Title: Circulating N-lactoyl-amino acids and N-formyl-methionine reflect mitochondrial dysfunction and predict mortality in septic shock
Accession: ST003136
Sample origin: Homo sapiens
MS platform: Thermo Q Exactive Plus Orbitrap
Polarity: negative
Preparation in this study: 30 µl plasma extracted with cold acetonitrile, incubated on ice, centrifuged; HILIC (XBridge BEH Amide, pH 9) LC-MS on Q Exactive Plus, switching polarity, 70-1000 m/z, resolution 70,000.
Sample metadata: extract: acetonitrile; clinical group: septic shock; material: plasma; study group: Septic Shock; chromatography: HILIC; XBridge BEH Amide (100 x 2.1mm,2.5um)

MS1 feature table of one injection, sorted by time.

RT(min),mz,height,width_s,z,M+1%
5.60,85.986,3.9e5,4,-,-
5.60,834.372,1.6e5,5,-,-
5.60,296.883,1.4e5,5,-,-
5.60,278.082,1.2e5,8,-,-
5.62,252.893,3.8e5,7,-,-
5.62,350.870,1.9e5,6,-,-
5.62,116.047,1.5e5,5,-,-
5.62,134.047,1.0e5,27,-,-
5.62,214.023,9.7e4,6,-,-
5.62,394.859,8.7e4,18,-,-
5.62,448.847,8.4e4,5,-,-
5.62,100.965,5.6e4,6,-,-
5.64,87.009,5.8e5,9,-,-
5.64,173.093,3.7e5,6,-,-
5.64,116.960,3.5e5,7,-,-
5.64,129.019,3.4e5,8,-,-
5.64,199.002,3.2e5,5,-,-
5.64,327.153,2.8e5,5,-,-
5.64,160.949,1.7e5,7,-,-
5.64,155.046,1.7e5,7,-,-
5.64,95.986,1.4e5,7,-,-
5.64,196.926,1.2e5,19,-,-
5.64,238.860,7.8e4,5,-,-
5.64,157.062,6.0e4,6,-,-
5.66,146.082,7.7e5,5,-,-
5.66,117.019,3.4e5,6,-,-
5.66,212.160,3.2e5,5,-,-
5.66,105.019,3.2e5,6,-,-
5.66,127.051,2.1e5,4,-,-
5.66,157.087,4.5e4,5,-,-
5.68,140.033,7.6e5,3,-,-
5.68,196.983,6.3e5,3,-,-
5.68,191.020,5.7e5,6,-,-
5.68,269.088,5.3e5,8,-,-
5.68,337.095,4.6e5,4,-,-
5.68,94.981,4.4e5,6,-,-
5.68,294.960,3.0e5,5,-,-
5.70,360.990,8.9e5,5,-,-
5.70,166.996,7.0e5,3,-,-
5.70,508.964,4.9e5,6,-,-
5.70,263.097,4.9e5,5,-,-
5.70,140.992,4.7e5,5,-,-
5.70,426.961,2.6e5,5,-,-
5.70,95.025,2.4e5,91,-,-
5.70,132.067,2.1e5,6,-,-
5.72,442.993,6.8e5,5,-,-
5.72,209.054,5.9e5,6,-,-
5.72,590.968,5.7e5,6,-,-
5.72,813.015,3.9e5,9,-,-
5.72,70.339,3.7e5,17,-,-
5.72,524.995,3.4e5,6,-,-
5.72,97.027,2.4e5,14,-,-
5.72,280.979,2.2e5,34,-,-
5.72,252.046,1.8e5,7,-,-
5.74,82.003,8.4e5,6,-,-
5.74,731.013,8.2e5,6,1,23
5.74,442.029,5.0e5,5,-,-
5.74,754.973,4.4e5,6,-,-
5.74,292.011,3.1e5,16,-,-
5.74,456.017,2.6e5,13,-,-
5.74,292.003,1.8e5,10,-,-
5.74,142.075,1.7e5,9,-,-
5.74,857.850,1.6e5,8,-,-
5.74,223.058,1.3e5,7,-,-
5.76,568.049,1.0e6,6,-,-
5.76,730.049,9.2e5,7,-,-
5.76,387.000,7.2e5,7,-,-
5.76,360.027,5.5e5,6,-,-
5.76,141.029,4.8e5,26,-,-
5.76,732.055,4.8e5,5,-,-
5.76,672.007,4.3e5,6,-,-
5.76,223.035,3.7e5,36,-,-
5.76,196.020,3.7e5,5,-,-
5.76,812.052,3.5e5,5,-,-
5.76,374.015,3.3e5,22,-,-
5.76,524.033,3.3e5,7,-,-
5.76,278.023,2.9e5,6,-,-
5.76,508.001,2.6e5,6,-,-
5.76,903.506,2.0e5,7,-,-
5.76,73.002,1.5e5,5,-,-
5.76,198.027,1.4e5,8,-,-
5.78,116.972,9.8e5,34,-,-
5.78,305.009,8.2e5,9,-,-
5.78,590.004,4.2e5,6,-,-
5.78,809.022,3.6e5,17,-,-
5.78,305.203,3.2e5,6,-,-
5.78,305.052,2.5e5,15,-,-
5.78,636.043,1.5e5,14,-,-
5.78,823.008,1.2e5,11,-,-
5.78,88.563,1.1e5,11,-,-
5.80,82.003,9.1e5,8,-,-
5.80,387.053,8.5e5,34,-,-
5.80,537.016,8.4e5,36,1,16
5.80,222.910,4.9e5,31,-,-
5.80,850.024,3.9e5,13,-,-
5.80,386.774,3.8e5,13,2,75
5.80,362.982,2.9e5,15,-,-
5.80,545.972,1.9e5,7,-,-
5.80,698.023,1.3e5,14,-,-
5.82,304.847,6.2e5,13,-,-
5.82,223.128,4.2e5,36,-,-
5.82,387.060,3.4e5,9,-,-
5.82,862.505,2.5e5,15,-,-
5.82,879.546,1.5e5,13,-,-
5.84,305.196,5.0e5,15,-,-
5.84,768.020,4.4e5,9,-,-
5.84,944.005,3.6e5,8,-,-
5.84,698.499,3.2e5,16,-,-
5.84,472.037,3.0e5,33,-,-
5.84,932.025,2.8e5,17,-,-
5.84,809.524,2.3e5,8,-,-
5.84,140.009,2.1e5,11,-,-
5.84,645.016,1.9e5,8,-,-
5.84,73.002,1.8e5,7,-,-
5.84,117.259,1.7e5,30,-,-
5.84,82.114,1.4e5,9,-,-
5.84,691.192,1.2e5,8,-,-
5.86,305.038,9.0e5,24,-,-
5.86,341.109,8.7e5,6,-,-
5.86,70.340,7.4e5,17,-,-
5.86,657.499,5.5e5,10,-,-
5.86,862.002,5.5e5,8,-,-
5.86,117.019,4.6e5,6,-,-
5.86,79.451,3.8e5,10,-,-
5.86,141.032,3.7e5,10,-,-
5.86,821.503,3.6e5,9,-,-
5.86,986.011,3.0e5,14,-,-
5.86,891.024,3.0e5,14,2,67
5.86,686.017,2.9e5,17,-,-
5.86,962.049,2.8e5,9,-,-
5.86,212.075,2.7e5,58,-,-
5.86,616.019,2.6e5,31,-,-
5.86,96.759,2.5e5,34,-,-
5.86,553.013,2.3e5,34,-,-
5.86,973.027,2.2e5,7,-,-
5.86,140.971,2.1e5,37,-,-
5.86,140.897,2.0e5,36,-,-
5.86,210.000,1.9e5,13,-,-
5.86,927.970,1.7e5,8,-,-
5.86,768.521,1.7e5,11,-,-
5.86,553.989,1.6e5,7,-,-
5.86,70.451,1.2e5,25,-,-
5.88,141.039,6.0e5,9,-,-
5.88,140.992,5.8e5,11,-,-
5.88,304.852,5.0e5,3,-,-
5.88,534.017,4.4e5,21,-,-
5.88,727.018,3.6e5,17,-,-
5.88,386.780,3.2e5,6,-,-
5.88,780.503,3.1e5,17,-,-
5.88,289.011,2.1e5,34,-,-
5.88,126.006,1.7e5,30,-,-
5.89,141.028,8.4e5,37,-,-
5.89,128.035,7.7e5,7,-,-
5.89,210.050,6.9e5,6,-,-
5.89,347.020,3.0e5,16,-,-
5.89,228.062,2.5e5,6,-,-
5.89,647.971,2.1e5,5,-,-
5.89,699.000,1.7e5,5,-,-
5.89,511.026,1.7e5,15,-,-
5.89,874.486,1.6e5,10,-,-
5.91,413.053,9.0e5,6,-,-
5.91,331.050,7.8e5,7,-,-
5.91,313.113,6.5e5,5,-,-
5.91,801.086,6.0e5,8,-,-
5.91,577.059,4.5e5,6,-,-
5.91,743.044,4.3e5,6,-,-
5.91,661.041,4.0e5,6,-,-
5.91,883.090,3.2e5,5,-,-
5.91,230.078,2.3e5,84,-,-
5.91,554.040,2.2e5,18,-,-
5.91,263.020,1.8e5,8,-,-
5.91,224.018,1.7e5,10,-,-
5.93,141.037,9.9e5,24,-,-
5.93,340.050,8.8e5,8,-,-
5.93,400.072,7.1e5,8,-,-
5.93,495.056,6.9e5,6,-,-
5.93,176.044,6.3e5,11,-,-
5.93,825.047,3.4e5,5,-,-
5.93,79.451,2.8e5,9,-,-
5.93,142.076,1.7e5,8,-,-
5.93,73.002,1.6e5,9,-,-
5.95,258.047,1.0e6,8,-,-
5.95,82.003,9.4e5,8,-,-
5.95,140.993,6.6e5,7,-,-
5.95,422.053,5.2e5,9,-,-
5.95,504.056,3.2e5,9,-,-
5.95,564.077,2.5e5,5,-,-
5.95,646.080,2.1e5,6,-,-
5.95,109.041,2.1e5,13,-,-
5.95,82.114,1.2e5,16,-,-
5.97,517.060,6.3e5,7,-,-
5.97,599.064,3.9e5,7,-,-
5.97,681.067,2.5e5,7,-,-
5.97,174.037,1.8e5,25,-,-
5.97,126.017,1.8e5,18,-,-
5.97,208.020,1.6e5,7,-,-
5.97,93.046,1.4e5,7,-,-
5.97,281.087,1.2e5,5,-,-
5.99,268.042,1.0e6,7,-,-
5.99,435.058,9.8e5,7,-,-
5.99,350.045,9.0e5,7,-,-
5.99,432.048,8.5e5,7,-,-
5.99,239.077,8.4e5,6,-,-
5.99,514.051,6.2e5,6,-,-
5.99,636.493,2.0e5,13,-,-
5.99,211.030,1.9e5,9,-,-
5.99,534.494,1.3e5,11,-,-
6.01,377.055,8.0e5,7,-,-
6.01,295.052,7.7e5,8,-,-
6.01,459.058,5.2e5,8,-,-
6.01,596.053,2.7e5,8,-,-
6.01,114.020,2.5e5,41,-,-
6.01,148.061,1.8e5,6,-,-
6.01,141.964,1.7e5,31,-,-
6.03,113.036,3.9e5,9,-,-
6.03,95.025,2.8e5,21,-,-
6.03,153.028,2.0e5,6,-,-
6.03,623.064,1.7e5,6,-,-
6.03,111.020,1.6e5,20,-,-
6.03,235.031,1.5e5,6,-,-
6.05,215.067,7.6e5,7,-,-
6.05,541.062,3.0e5,9,-,-
6.05,439.044,1.8e5,6,-,-
6.05,328.000,1.4e5,18,-,-
6.07,275.039,1.0e6,6,-,-
6.07,237.049,3.9e5,6,-,-
6.07,357.042,2.7e5,6,-,-
6.07,286.974,1.8e5,8,-,-
6.07,230.064,1.8e5,6,-,-
6.07,73.002,1.2e5,6,-,-
6.09,119.017,7.7e5,7,-,-
6.09,118.969,3.5e5,11,-,-
6.09,545.972,3.0e5,16,-,-
6.09,131.035,2.8e5,15,-,-
6.09,250.031,2.5e5,6,-,-
6.09,225.038,2.2e5,7,-,-
6.09,195.051,2.0e5,16,-,-
6.10,256.092,1.0e6,6,-,-
6.10,143.035,9.0e5,8,-,-
6.10,97.029,7.0e5,7,-,-
6.10,146.046,6.4e5,6,-,-
6.10,113.024,5.2e5,11,-,-
6.10,338.095,4.1e5,7,-,-
6.10,71.014,3.6e5,13,-,-
6.10,115.040,3.2e5,13,-,-
6.10,420.098,3.1e5,5,-,-
6.10,83.014,2.5e5,7,-,-
6.10,261.059,2.0e5,6,-,-
6.10,502.101,1.6e5,5,-,-
6.12,505.115,9.6e5,7,1,15
6.12,141.040,5.8e5,14,-,-
6.12,587.119,5.1e5,7,-,-
6.12,565.136,2.8e5,7,-,-
6.12,253.031,2.2e5,24,-,-
6.12,565.969,2.1e5,7,-,-
6.12,527.097,1.7e5,6,-,-
6.12,782.956,1.6e5,9,-,-
6.12,468.694,1.6e5,16,-,-
6.14,140.999,1.0e6,18,-,-
6.14,243.048,5.5e5,9,-,-
6.14,721.958,4.3e5,15,-,-
6.14,113.993,3.4e5,16,-,-
6.14,81.991,3.2e5,22,-,-
6.14,927.970,2.6e5,10,-,-
6.14,698.999,2.5e5,13,-,-
6.14,73.002,2.4e5,8,-,-
6.14,669.121,2.4e5,7,-,-
6.14,511.026,2.4e5,13,-,-
6.14,183.014,2.1e5,38,-,-
6.14,815.943,2.0e5,11,-,-
6.14,329.988,2.0e5,20,-,-
6.14,129.006,1.9e5,20,-,-
6.14,560.978,1.4e5,18,-,-
6.14,124.047,1.4e5,14,-,-
6.16,627.975,9.1e5,15,1,21
6.16,428.022,8.9e5,36,-,-
6.16,141.004,7.5e5,8,-,-
6.16,155.033,5.4e5,16,-,-
6.16,669.479,4.7e5,16,-,-
6.16,873.984,4.4e5,10,-,-
6.16,860.994,4.3e5,29,-,-
6.16,802.953,2.7e5,13,-,-
6.16,897.508,2.6e5,34,-,-
6.16,494.994,2.3e5,13,-,-
6.16,763.963,2.2e5,15,-,-
6.16,616.997,2.0e5,8,-,-
6.16,595.492,1.6e5,22,-,-
6.16,698.024,1.5e5,6,-,-
6.16,478.975,1.4e5,22,-,-
6.16,691.193,1.4e5,8,-,-
6.18,127.997,1.0e6,38,-,-
6.18,223.011,9.9e5,36,-,-
6.18,411.991,4.8e5,15,-,-
6.18,100.010,3.8e5,26,-,-
6.18,553.988,2.8e5,9,-,-
6.18,308.031,2.8e5,36,-,-
6.18,967.966,1.8e5,8,-,-
6.18,863.006,1.7e5,8,-,-
6.18,354.016,1.5e5,14,-,-
6.18,636.043,1.3e5,10,-,-
6.18,756.040,1.0e5,7,-,-
6.20,452.014,8.9e5,11,-,-
6.20,698.500,5.8e5,10,-,-
6.20,305.201,5.1e5,20,-,-
6.20,106.986,4.9e5,15,-,-
6.20,223.131,3.9e5,28,-,-
6.20,387.280,3.5e5,15,-,-
6.20,891.024,2.9e5,8,-,-
6.20,884.956,2.6e5,21,-,-
6.20,856.944,2.4e5,11,-,-
6.20,108.007,2.3e5,17,-,-
6.20,109.986,2.3e5,9,-,-
6.20,124.998,2.3e5,34,-,-
6.20,142.076,1.8e5,20,-,-
6.20,456.018,1.8e5,13,-,-
6.20,938.947,1.8e5,13,-,-
6.20,512.987,1.6e5,13,-,-
6.20,247.985,1.5e5,13,-,-
6.22,791.982,7.1e5,10,-,-
6.22,657.498,5.9e5,10,-,-
6.22,751.482,4.3e5,9,-,-
6.22,628.478,3.6e5,11,2,53
6.22,223.005,3.4e5,34,-,-
6.22,792.484,3.2e5,10,-,-
6.22,429.024,2.9e5,17,-,-
6.22,955.987,2.3e5,15,-,-
6.22,915.486,2.3e5,7,-,-
6.22,413.003,2.2e5,13,-,-
6.22,809.525,1.6e5,8,-,-
6.22,125.993,1.4e5,16,-,-
6.24,844.964,1.0e6,20,1,18
6.24,779.999,9.8e5,9,-,-
6.24,82.003,9.4e5,16,-,-
6.24,961.046,9.2e5,10,-,-
6.24,223.009,9.0e5,36,-,-
6.24,762.960,7.7e5,18,-,-
6.24,70.340,7.2e5,13,-,-
6.24,778.992,6.9e5,14,-,-
6.24,533.992,6.4e5,9,-,-
6.24,739.501,5.9e5,15,-,-
6.24,635.991,5.3e5,8,-,-
6.24,619.020,5.2e5,9,-,-
6.24,885.964,4.7e5,7,-,-
6.24,914.986,4.7e5,10,-,-
6.24,616.496,4.7e5,9,-,-
6.24,809.021,4.1e5,11,-,-
6.24,686.017,4.1e5,3,-,-
6.24,76.257,3.7e5,36,-,-
6.24,79.451,3.4e5,10,-,-
6.24,862.504,3.0e5,6,-,-
6.24,833.484,3.0e5,13,-,-
6.24,673.028,2.7e5,11,-,-
6.24,73.002,2.7e5,5,-,-
6.24,821.503,2.6e5,9,-,-
6.24,292.003,2.4e5,20,-,-
6.24,676.992,2.3e5,16,-,-
6.24,770.976,2.3e5,8,-,-
6.24,248.997,1.8e5,18,-,-
6.24,101.011,1.6e5,10,-,-
6.24,84.991,1.5e5,25,-,-
6.24,91.225,1.5e5,7,-,-
6.24,82.114,1.5e5,8,-,-
6.26,614.986,9.9e5,21,-,-
6.26,586.974,9.1e5,11,-,-
6.26,832.983,8.8e5,9,-,-
6.26,696.989,8.5e5,22,-,-
6.26,594.990,7.9e5,5,-,-
6.26,680.958,7.7e5,15,-,-
6.26,803.961,4.7e5,15,-,-
6.26,710.480,4.5e5,14,-,-
6.26,647.972,4.3e5,16,-,-
6.26,688.973,3.5e5,15,-,-
6.26,575.495,3.5e5,10,-,-
6.26,780.503,3.3e5,9,-,-
6.26,729.975,2.9e5,7,-,-
6.26,966.960,2.6e5,15,-,-
6.26,874.486,2.6e5,10,-,-
6.26,222.913,2.6e5,13,-,-
6.26,587.475,2.3e5,21,-,-
6.26,868.925,1.6e5,5,-,-
6.26,774.941,1.6e5,6,-,-
6.28,142.996,9.5e5,26,-,-
6.28,532.983,7.2e5,21,-,-
6.28,413.170,5.1e5,5,-,-
6.28,598.955,3.3e5,16,-,-
6.28,331.000,2.8e5,38,-,-
6.28,166.994,2.8e5,28,-,-
6.28,606.970,2.7e5,20,-,-
6.28,741.956,2.3e5,8,-,-
6.30,450.980,6.3e5,23,-,-
6.30,368.976,5.6e5,7,-,-
6.30,222.062,5.0e5,3,-,-
6.30,516.952,1.9e5,3,-,-
6.30,125.025,1.8e5,3,-,-
6.32,165.040,8.2e5,13,-,-
6.32,113.025,7.4e5,5,-,-
6.32,87.009,7.0e5,6,-,-
6.32,166.984,6.8e5,5,-,-
6.32,100.986,6.6e5,7,-,-
6.32,204.971,6.1e5,14,-,-
